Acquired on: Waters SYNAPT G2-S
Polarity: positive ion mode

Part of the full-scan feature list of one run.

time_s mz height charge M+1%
200 415.164 8.6e3 1 15
201 261.121 7.8e3 - -
202 239.139 2.4e4 1 12
202 134.097 1.2e4 - -
209 216.138 3.9e4 1 15
210 150.091 2.7e4 1 10
212 245.095 5.1e4 - -
214 519.112 8.6e4 1 22
214 271.060 2.1e4 1 16
214 256.154 8.0e3 - -
215 175.148 1.3e4 1 15
215 409.183 1.1e4 1 21
223 303.131 2.1e4 1 13
223 281.149 9.5e3 1 17
225 270.170 1.2e5 1 13
225 252.159 8.4e4 1 17
225 292.151 4.7e4 1 13
225 177.127 2.1e4 1 11
225 293.136 1.1e4 - -
225 135.117 8.6e3 - -
225 235.133 8.5e3 1 14
225 149.133 8.3e3 - -
228 234.149 1.9e4 1 13
235 344.243 8.6e3 1 22
244 397.183 2.1e4 1 20
244 195.138 1.5e4 1 13
244 264.121 1.4e4 - -
244 223.169 8.6e3 1 15
270 255.065 4.3e4 1 14
291 374.254 1.1e4 1 20
308 225.110 1.9e4 - -
308 443.195 1.1e4 - -
312 240.160 8.2e3 - -
318 963.011 1.4e4 - -
321 251.162 1.9e5 1 11
321 211.169 2.4e4 - -
326 323.059 9.5e3 - -
331 705.382 6.3e4 1 35
331 374.254 2.4e4 1 21
335 265.141 1.5e4 - -
341 927.450 1.4e4 - -
344 244.155 1.2e4 - -
346 398.254 1.4e4 - -
349 1111.081 2.4e4 - -
349 1107.082 1.7e4 - -
350 1097.783 1.6e5 - -
350 1097.664 1.5e5 - -
350 1097.722 1.4e5 - -
350 1166.329 1.3e5 - -
350 1097.841 1.3e5 - -
350 1036.740 1.2e5 - -
350 1166.142 1.2e5 - -
350 1036.683 1.1e5 - -
350 1166.393 1.1e5 - -
350 1036.630 1.0e5 - -
350 1166.081 1.0e5 - -
350 982.226 8.5e4 - -
350 1036.573 8.1e4 - -
350 1037.017 7.6e4 - -
350 1097.428 5.9e4 - -
350 982.436 5.4e4 - -
350 982.489 5.0e4 - -
350 1037.130 4.2e4 - -
350 1165.893 4.1e4 - -
350 982.598 3.5e4 - -
350 933.064 3.1e4 - -
350 982.648 2.2e4 - -
350 932.966 1.7e4 - -
351 1100.015 1.8e4 - -
351 1038.962 1.5e4 - -
351 1107.254 9.5e3 - -
351 1108.199 7.8e3 - -
352 1101.133 4.4e4 - -
352 985.437 4.3e4 - -
352 1039.128 1.8e4 - -
352 891.872 1.6e4 - -
352 984.436 1.3e4 - -
352 891.920 1.3e4 - -
352 1168.519 1.0e4 - -
352 1107.433 9.3e3 - -
352 1045.740 8.5e3 - -
352 1168.330 8.2e3 2 205
352 984.277 7.9e3 - -
353 1039.458 6.4e4 2 161
353 1039.405 5.6e4 - -
353 1039.741 4.5e4 - -
353 936.464 3.5e4 - -
353 936.315 3.2e4 - -
353 985.014 2.9e4 - -
353 935.714 2.4e4 - -
353 935.664 2.1e4 2 97
353 985.170 1.9e4 - -
353 935.614 1.9e4 - -
353 985.278 1.7e4 - -
353 935.764 1.7e4 - -
353 935.812 1.4e4 1 69
353 891.776 1.2e4 - -
353 891.680 1.2e4 3 83
353 1099.663 9.7e3 - -
354 1100.660 3.1e5 - -
354 1101.487 2.9e5 - -
354 1100.426 2.9e5 1 83
354 1100.542 2.9e5 1 88
354 1040.459 2.8e5 - -
354 1100.599 2.8e5 - -
354 985.697 2.7e5 - -
354 985.591 2.6e5 - -
354 1101.780 2.6e5 - -
354 1101.721 2.6e5 - -
354 1040.404 2.4e5 - -
354 1170.391 2.3e5 - -
354 1101.369 2.3e5 - -
354 1170.266 2.2e5 - -
354 1101.308 2.2e5 - -
354 1100.717 2.2e5 - -
354 1169.327 2.1e5 1 92
354 1101.253 2.1e5 - -
354 1039.347 2.1e5 1 98
354 1169.450 2.1e5 1 82
354 1169.073 2.1e5 1 90
354 1040.236 2.0e5 3 123
354 984.852 2.0e5 1 98
354 1169.262 1.8e5 - -
354 1040.743 1.8e5 - -
354 1100.362 1.7e5 - -
354 1169.137 1.7e5 1 48
354 985.538 1.7e5 - -
354 1169.389 1.6e5 - -
354 1100.900 1.6e5 - -
354 1097.962 1.5e5 - -
354 1100.838 1.5e5 - -
354 1169.200 1.5e5 - -
354 984.801 1.5e5 1 32
354 1100.777 1.5e5 - -
354 1039.294 1.5e5 3 167
354 984.701 1.5e5 - -
354 985.646 1.5e5 - -
354 985.056 1.4e5 1 59
354 1102.020 1.4e5 - -
354 1037.070 1.4e5 - -
354 985.334 1.3e5 - -
354 1170.706 1.3e5 - -
354 935.561 1.3e5 1 20
354 1170.642 1.3e5 - -
354 1039.233 1.2e5 3 276
354 1040.015 1.2e5 3 170
354 984.539 1.1e5 - -
354 1039.186 1.1e5 2 77
354 984.642 1.1e5 - -
354 936.267 1.1e5 - -
354 1169.576 1.0e5 2 178
354 1169.954 1.0e5 2 171
354 984.590 1.0e5 - -
354 1100.137 1.0e5 3 196
354 985.487 9.8e4 - -
354 1169.889 9.8e4 - -
354 982.121 9.2e4 - -
354 936.662 8.8e4 - -
354 1101.014 8.7e4 - -
354 1040.795 8.7e4 - -
354 982.539 8.5e4 - -
354 1098.071 8.5e4 - -
354 1100.188 7.9e4 1 64
354 1169.011 7.8e4 2 133
354 984.749 7.5e4 1 71
354 1169.830 7.5e4 1 37
354 1169.760 7.4e4 - -
354 936.211 6.7e4 2 128
354 984.481 6.7e4 - -
354 933.319 6.5e4 - -
354 1036.512 6.4e4 - -
354 986.015 6.4e4 - -
354 1107.911 6.2e4 - -
354 1168.388 6.1e4 - -
354 1099.714 6.0e4 - -
354 1168.761 5.9e4 - -
354 935.917 5.8e4 2 65
354 891.725 5.8e4 - -
354 1100.959 5.3e4 - -
354 891.825 5.3e4 - -
354 891.965 5.2e4 - -
354 1036.398 5.1e4 - -
354 1101.076 4.9e4 - -
354 936.514 4.9e4 - -
354 1171.015 4.8e4 - -
354 936.110 4.6e4 - -
354 1099.602 4.5e4 - -
354 935.865 4.4e4 2 77
354 1107.311 4.2e4 - -
354 1172.643 4.1e4 - -
354 1107.605 4.1e4 - -
354 933.166 4.0e4 - -
354 1178.390 3.8e4 - -
354 1037.302 3.8e4 - -
354 1175.773 3.8e4 - -
354 1168.698 3.7e4 - -
354 1176.701 3.4e4 1 18
354 1046.122 3.2e4 - -
354 891.589 3.2e4 - -
354 1108.486 3.1e4 - -
354 1039.793 3.1e4 3 255
354 1106.843 2.8e4 1 22
354 1107.015 2.8e4 - -
354 1177.331 2.8e4 - -
354 1098.540 2.7e4 - -
354 1050.018 2.7e4 - -
354 1108.258 2.7e4 - -
354 1110.851 2.7e4 - -
354 1106.491 2.6e4 - -
354 1046.189 2.6e4 3 181
354 1167.889 2.5e4 1 66
354 986.120 2.5e4 - -
355 1039.513 6.9e4 3 170
355 985.910 4.1e4 - -
355 985.961 3.5e4 - -
355 984.959 3.5e4 - -
355 985.068 2.7e4 - -
355 936.615 2.6e4 - -
355 1038.624 8.1e3 - -
357 892.062 1.3e4 - -
357 986.173 1.2e4 - -
359 1101.602 1.5e5 - -
359 1170.520 1.3e5 - -
359 1101.664 1.2e5 - -
359 1036.792 7.5e4 - -
359 1040.071 7.3e4 - -
359 1169.702 6.4e4 2 198
359 1046.736 2.9e4 - -
359 1175.586 2.3e4 - -
359 1177.086 2.3e4 - -
359 1106.365 2.2e4 - -
359 1168.450 2.0e4 2 225
360 1169.640 8.3e4 - -
360 1181.840 6.8e4 - -
360 1102.077 4.5e4 - -
360 1170.896 4.1e4 - -
360 1177.274 3.7e4 - -
360 1050.463 3.1e4 - -
360 1102.139 3.0e4 - -
360 1108.369 3.0e4 - -
360 1176.330 2.4e4 - -
361 1169.439 8.1e4 - -
361 1112.491 5.6e4 - -
361 1039.070 5.3e4 - -
361 1112.661 3.6e4 - -
361 1050.354 2.7e4 3 118
361 1187.562 1.8e4 - -
362 1181.765 6.1e4 - -
362 1181.520 4.9e4 - -
362 982.499 3.3e4 - -
362 1101.861 2.6e4 - -
362 1180.703 2.3e4 - -
362 1102.305 2.0e4 - -
362 1181.273 1.7e4 - -
362 1194.251 1.7e4 - -
362 1167.011 1.7e4 - -
363 1040.301 7.2e4 - -
363 1181.539 6.4e4 - -
363 1112.380 5.2e4 - -
363 1107.076 2.9e4 - -
363 1046.623 2.4e4 - -
363 1105.551 1.2e4 - -
364 1109.556 2.9e4 - -
364 1176.641 1.9e4 - -
364 1169.939 1.5e4 - -
365 1182.015 4.6e4 - -
365 1166.446 3.6e4 - -
365 1166.008 1.5e4 - -
366 984.843 2.6e4 - -
368 1100.293 2.6e4 - -
369 1040.452 1.9e4 - -
369 1036.959 1.2e4 - -
370 1044.049 1.4e4 - -
371 1097.665 3.9e4 - -
371 1101.456 3.3e4 - -
371 1169.317 1.7e4 - -
374 1100.770 2.3e4 - -
375 1170.213 1.5e4 - -
375 1091.486 1.4e4 - -
375 1101.847 9.0e3 - -
376 1040.403 2.6e4 - -
376 1040.586 1.5e4 - -
377 1169.134 2.0e4 - -
377 1036.782 1.6e4 - -
377 1170.087 1.3e4 - -
377 1181.577 1.1e4 - -
377 1169.943 1.1e4 - -
377 1036.464 8.7e3 - -
378 1101.494 2.2e4 - -
378 1100.526 2.0e4 - -
378 1101.367 1.6e4 - -
378 1097.599 1.5e4 - -
378 1040.349 1.5e4 - -
378 1036.905 1.3e4 - -
378 1039.453 1.1e4 - -
378 1040.181 9.1e3 - -
379 1112.482 9.1e3 - -
380 1097.773 1.5e4 - -
381 1101.944 1.7e4 - -
381 936.265 1.5e4 - -
381 1102.014 1.5e4 - -
381 1100.771 1.4e4 - -
381 1101.711 1.1e4 - -
381 1097.481 9.4e3 - -
381 1097.891 9.0e3 - -
382 982.157 1.5e4 - -
382 985.587 9.5e3 - -
384 1040.238 1.1e4 - -
385 1039.565 2.4e4 - -
385 1166.402 2.2e4 - -
385 1039.397 1.9e4 - -
385 1100.607 1.8e4 - -
385 1101.310 1.7e4 - -
385 1097.539 1.6e4 - -
385 1101.662 1.3e4 - -
385 1101.540 1.2e4 - -
385 1040.457 1.1e4 - -
385 1050.688 9.6e3 - -
385 1097.479 7.9e3 - -
385 1097.597 7.8e3 - -
386 1169.129 1.5e4 - -
386 1166.007 1.4e4 - -
387 1097.833 9.8e3 - -
390 1101.604 1.9e4 - -
390 1181.953 1.0e4 - -
390 1100.714 9.2e3 1 79
390 1100.479 9.0e3 - -
391 1102.003 1.8e4 - -
391 1040.798 1.3e4 - -
391 1170.391 1.2e4 - -
391 1040.408 1.2e4 - -
391 1169.191 9.9e3 - -
391 1039.568 9.8e3 - -
391 1100.540 8.3e3 - -
391 1097.895 7.8e3 - -
396 1039.336 8.3e3 - -
397 1169.249 1.7e4 3 127
397 1166.208 1.3e4 - -
397 1181.708 1.0e4 - -
397 1169.070 1.0e4 3 118
400 1100.720 1.7e4 - -
400 1170.504 1.3e4 - -
400 1098.081 1.3e4 - -
400 1100.650 1.1e4 - -
400 1097.536 1.0e4 - -
400 1112.088 1.0e4 - -
400 1112.431 1.0e4 - -
400 1112.613 8.1e3 - -
401 1170.194 1.9e4 - -
401 1169.569 1.4e4 - -
401 1181.634 1.4e4 - -
401 1169.128 9.4e3 - -
401 1181.952 9.3e3 - -
401 1181.888 8.6e3 - -
402 219.136 1.1e4 - -
402 985.638 9.0e3 - -
403 1101.371 8.8e3 3 133
406 1166.265 1.1e4 - -
406 1170.452 1.0e4 - -
406 1166.204 7.8e3 - -
406 1166.515 7.7e3 - -
407 1112.314 1.0e4 - -
410 943.525 4.9e4 - -
418 1040.171 1.1e4 - -
419 240.233 1.2e4 - -
420 221.152 1.0e4 - -
423 1182.013 1.0e4 - -
423 1181.645 9.4e3 - -
425 1069.557 8.8e3 1 55
431 346.168 9.5e3 1 21
436 230.248 1.8e4 - -
454 337.105 1.3e4 - -
459 518.324 9.1e3 - -
464 304.300 2.6e4 - -
465 258.279 1.2e4 1 18
466 494.324 1.1e4 1 25
474 568.339 1.0e4 - -
477 520.339 6.8e5 1 25
477 558.295 2.4e4 - -
477 543.324 1.2e4 - -
477 502.329 1.0e4 - -
482 332.332 8.4e4 1 22
487 365.136 1.1e4 1 21
489 332.331 4.1e5 1 21
489 240.268 8.8e3 - -
490 421.232 2.1e4 1 21
490 402.357 2.1e4 1 25
490 399.250 1.8e4 - -
490 437.206 7.9e3 - -
491 518.321 2.2e4 1 24
491 489.208 1.1e4 1 25
491 505.183 9.8e3 1 22
492 496.339 3.3e5 1 23
492 644.457 9.6e3 1 33
492 351.099 8.9e3 - -
493 517.334 1.1e4 1 29
493 600.431 9.6e3 1 34
494 284.331 3.4e4 1 18
498 326.378 3.0e4 1 25
499 522.355 9.2e4 1 24
